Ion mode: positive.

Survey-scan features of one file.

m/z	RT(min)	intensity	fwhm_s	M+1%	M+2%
113.518	14.73	1.3e1	5	-	-
497.511	14.73	1.0e1	3	-	-
580.592	14.74	2.2e1	4	-	-
182.192	14.74	1.3e1	5	-	-
637.666	14.74	8.1e0	7	-	-
648.639	14.75	1.4e1	2	-	-
639.149	14.75	1.2e1	3	-	-
378.370	14.75	9.1e0	6	-	-
518.476	14.76	1.9e1	10	-	-
480.474	14.76	1.8e1	7	-	-
567.578	14.76	1.7e1	10	-	-
541.212	14.77	2.0e1	6	-	-
574.558	14.77	1.4e1	5	-	-
706.734	14.77	1.0e1	4	-	-
549.517	14.77	8.1e0	3	-	-
579.588	14.78	1.7e1	5	-	-
311.271	14.78	1.6e1	5	-	-
674.681	14.78	1.3e1	4	-	-
313.286	14.79	5.1e1	3	-	-
552.568	14.79	2.9e1	4	-	-
594.600	14.79	2.7e1	9	-	-
618.616	14.79	2.1e1	6	-	-
494.477	14.79	2.0e1	4	-	-
583.610	14.79	1.1e1	4	-	-
338.355	14.80	1.4e1	8	-	-
543.212	14.80	1.1e1	7	-	-
449.279	14.80	1.1e1	10	-	-
516.458	14.81	1.6e1	3	-	-
285.921	14.82	1.1e1	3	-	-
140.998	14.83	4.8e1	8	-	-
646.644	14.83	1.6e1	4	-	-
522.517	14.84	2.7e1	8	-	-
539.209	14.84	2.6e1	8	-	-
453.789	14.84	1.6e1	6	-	-
541.565	14.84	1.1e1	7	-	-
590.584	14.85	2.6e1	6	-	-
498.518	14.85	1.9e1	8	-	-
453.799	14.85	1.8e1	7	-	-
117.965	14.85	1.8e1	6	-	-
607.602	14.85	1.4e1	3	-	-
282.287	14.85	1.4e1	4	-	-
247.884	14.85	1.1e1	4	-	-
505.267	14.86	2.4e1	6	-	-
311.266	14.86	2.1e1	13	-	-
156.999	14.86	1.2e1	8	-	-
647.636	14.86	1.1e1	5	-	-
555.589	14.86	9.1e0	4	-	-
140.996	14.87	5.8e1	4	-	-
144.988	14.87	2.5e1	6	-	-
608.624	14.87	2.4e1	5	-	-
560.517	14.87	1.7e1	8	-	-
476.431	14.87	1.2e1	5	-	-
182.186	14.87	1.0e1	4	-	-
454.444	14.87	2.2e1	4	-	-
662.684	14.87	1.9e1	3	-	-
566.578	14.88	3.4e1	10	-	-
526.534	14.88	2.8e1	5	-	-
564.553	14.88	2.7e1	6	-	-
630.600	14.88	1.8e1	6	-	-
314.287	14.88	1.5e1	6	-	-
644.637	14.88	1.3e1	6	-	-
527.552	14.88	9.1e0	5	-	-
580.594	14.89	3.6e1	4	-	-
101.073	14.89	3.1e1	18	-	-
480.463	14.89	2.8e1	6	-	-
606.614	14.89	2.6e1	7	-	-
636.647	14.90	2.4e1	9	-	-
138.978	14.90	2.1e1	6	-	-
600.563	14.90	1.5e1	3	-	-
516.467	14.90	1.2e1	10	-	-
597.630	14.90	9.1e0	3	-	-
161.977	14.90	9.1e0	3	-	-
508.500	14.91	3.3e1	9	-	-
606.596	14.91	2.5e1	5	-	-
593.599	14.91	1.7e1	7	-	-
543.204	14.91	1.3e1	5	-	-
661.669	14.91	1.0e1	6	-	-
313.905	14.91	1.0e1	5	-	-
548.526	14.92	3.5e1	3	-	-
550.549	14.92	3.3e1	12	-	-
562.541	14.92	3.1e1	5	-	-
554.574	14.92	2.9e1	2	-	-
622.640	14.92	2.6e1	5	-	-
594.607	14.92	2.6e1	4	-	-
507.280	14.92	2.4e1	5	-	-
244.890	14.92	2.3e1	6	-	-
604.586	14.92	2.2e1	11	-	-
114.014	14.92	1.3e1	6	-	-
146.981	14.92	1.2e1	3	-	-
542.214	14.92	1.0e1	7	-	-
566.566	14.93	2.6e1	4	-	-
615.576	14.93	1.3e1	7	-	-
634.638	14.93	3.0e1	7	-	-
100.964	14.93	2.1e1	5	-	-
582.608	14.93	2.0e1	4	-	-
484.489	14.93	1.7e1	6	-	-
408.360	14.93	1.6e1	4	-	-
524.526	14.94	3.1e1	7	-	-
539.203	14.94	2.7e1	5	-	-
624.659	14.94	1.4e1	4	-	-
